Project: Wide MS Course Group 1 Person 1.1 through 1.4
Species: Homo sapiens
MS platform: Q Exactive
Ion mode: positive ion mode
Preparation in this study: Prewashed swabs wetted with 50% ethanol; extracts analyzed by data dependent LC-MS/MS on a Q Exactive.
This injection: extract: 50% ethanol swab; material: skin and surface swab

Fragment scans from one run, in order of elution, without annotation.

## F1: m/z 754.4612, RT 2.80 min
Peak m/z	INTENSITY
77.006	14
95.016	56
121.032	9
145.070	22
147.047	100
165.058	11
181.049	10
189.094	9
191.073	33
235.099	10

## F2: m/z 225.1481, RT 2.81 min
Peak m/z	INTENSITY
99.044	37
107.086	16
109.101	21
123.081	19
137.096	29
149.096	26
167.107	21
207.138	100
208.142	18
225.146	58

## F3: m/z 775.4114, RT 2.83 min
Peak m/z	INTENSITY
181.052	1
757.401	4
758.402	2
775.411	100

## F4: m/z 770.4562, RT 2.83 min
Peak m/z	INTENSITY
77.006	18
89.060	10
95.016	62
121.032	11
145.068	20
147.047	100
165.058	9
189.094	8
191.073	29
235.099	9

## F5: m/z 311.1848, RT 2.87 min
Peak m/z	INTENSITY
95.086	12
99.044	17
107.086	14
109.101	12
123.081	12
125.060	21
125.096	15
151.039	100
209.117	20
311.182	65

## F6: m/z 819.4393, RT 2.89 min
Peak m/z	INTENSITY
151.039	9
169.052	1
181.049	12
275.091	3
283.086	1
293.101	2
331.124	1
801.425	3
802.428	2
819.437	100

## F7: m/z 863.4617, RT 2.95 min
Peak m/z	INTENSITY
79.055	1
81.035	2
83.051	1
131.087	1
137.061	1
167.072	1
181.051	2
845.470	2
846.469	2
863.463	100

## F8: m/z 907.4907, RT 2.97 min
Peak m/z	INTENSITY
81.035	3
91.055	1
137.061	1
167.073	1
177.094	1
181.052	1
271.101	1
594.855	1
889.498	3
907.490	100

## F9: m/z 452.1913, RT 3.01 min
Peak m/z	INTENSITY
85.029	7
213.091	42
214.094	7
255.076	5
255.101	100
256.105	21

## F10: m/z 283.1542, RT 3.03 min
Peak m/z	INTENSITY
95.049	33
95.086	27
99.044	76
101.060	37
137.096	33
205.122	46
223.133	78
247.132	57
265.143	100
283.157	51

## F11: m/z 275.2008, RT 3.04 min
Peak m/z	INTENSITY
107.086	51
109.101	64
119.086	51
123.081	63
133.101	46
135.080	74
135.117	47
147.117	61
149.096	100
275.205	69

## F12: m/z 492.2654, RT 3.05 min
Peak m/z	INTENSITY
77.006	20
95.016	57
145.068	51
147.047	100
189.094	28
191.073	18
195.050	21
279.137	14
297.148	17
365.199	17

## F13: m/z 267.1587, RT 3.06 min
Peak m/z	INTENSITY
81.070	30
99.044	56
109.066	34
123.081	40
183.104	30
191.107	31
209.117	34
245.047	36
249.148	40
267.161	100

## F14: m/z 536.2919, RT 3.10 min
Peak m/z	INTENSITY
77.006	14
95.016	46
121.032	8
145.068	24
147.047	100
148.049	9
165.058	10
189.094	12
191.073	26
195.050	27

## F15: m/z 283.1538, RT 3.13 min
Peak m/z	INTENSITY
99.044	100
107.049	93
109.065	52
163.111	62
183.104	59
205.122	48
223.132	56
247.133	50
265.143	91
283.157	62

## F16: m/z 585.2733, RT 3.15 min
Peak m/z	INTENSITY
86.097	3
125.000	1
181.049	6
184.073	36
185.077	4
493.241	2
585.272	100

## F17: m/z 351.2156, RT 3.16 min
Peak m/z	INTENSITY
95.086	5
99.044	8
107.087	6
109.066	7
123.082	5
125.098	6
149.096	5
293.172	7
333.211	6
351.220	100

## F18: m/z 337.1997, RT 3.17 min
Peak m/z	INTENSITY
95.051	6
95.086	6
99.045	7
107.087	6
109.065	7
123.081	6
125.098	7
149.098	6
153.091	5
337.198	100

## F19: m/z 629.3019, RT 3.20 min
Peak m/z	INTENSITY
93.070	1
121.066	2
137.059	4
139.075	2
181.049	2
184.073	6
285.113	1
297.117	1
537.269	2
629.299	100

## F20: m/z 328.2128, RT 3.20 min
Peak m/z	INTENSITY
81.070	74
93.070	58
95.087	77
99.045	100
107.086	65
109.065	70
123.081	85
125.096	73
127.075	67
137.060	79

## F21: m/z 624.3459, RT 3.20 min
Peak m/z	INTENSITY
77.006	15
89.060	13
95.016	47
145.068	20
147.047	100
165.058	10
169.034	11
191.073	28
195.050	42
235.099	11

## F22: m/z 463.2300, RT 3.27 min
Peak m/z	INTENSITY
107.051	100
131.051	30
133.067	17
147.083	15
173.062	29
173.099	14
187.115	26
189.130	12
307.169	22
349.180	18

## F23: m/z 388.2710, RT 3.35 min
Peak m/z	INTENSITY
81.071	53
99.044	79
107.086	70
109.065	62
125.096	100
137.060	82
143.107	79
167.073	75
181.049	100
291.195	76

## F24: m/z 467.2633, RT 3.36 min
Peak m/z	INTENSITY
99.044	11
107.086	7
123.080	7
125.096	10
251.125	7
265.141	7
351.178	13
409.218	8
449.253	11
467.262	100

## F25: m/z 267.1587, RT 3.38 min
Peak m/z	INTENSITY
81.070	45
95.087	50
99.044	59
107.086	54
109.065	42
121.101	52
123.081	47
209.117	44
249.148	65
267.162	100

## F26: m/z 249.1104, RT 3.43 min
Peak m/z	INTENSITY
81.070	10
85.065	10
93.070	12
95.086	10
99.044	13
107.050	15
107.086	11
109.066	12
145.103	10
249.114	100

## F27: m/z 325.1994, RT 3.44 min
Peak m/z	INTENSITY
86.097	72
91.055	74
93.070	61
99.044	78
107.086	67
123.080	100
125.096	61
127.112	73
183.102	93
267.159	61

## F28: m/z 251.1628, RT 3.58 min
Peak m/z	INTENSITY
85.065	11
93.070	23
123.081	13
125.096	17
133.101	22
151.112	16
169.122	10
175.112	10
233.153	10
251.162	100

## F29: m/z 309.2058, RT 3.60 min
Peak m/z	INTENSITY
99.044	60
107.086	39
109.065	41
123.081	52
125.096	36
137.060	42
162.068	33
163.112	36
291.195	45
309.209	100

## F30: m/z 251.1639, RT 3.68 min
Peak m/z	INTENSITY
85.065	48
93.070	100
107.086	46
111.081	43
123.081	41
133.101	83
151.114	53
169.122	63
175.114	42
251.163	99
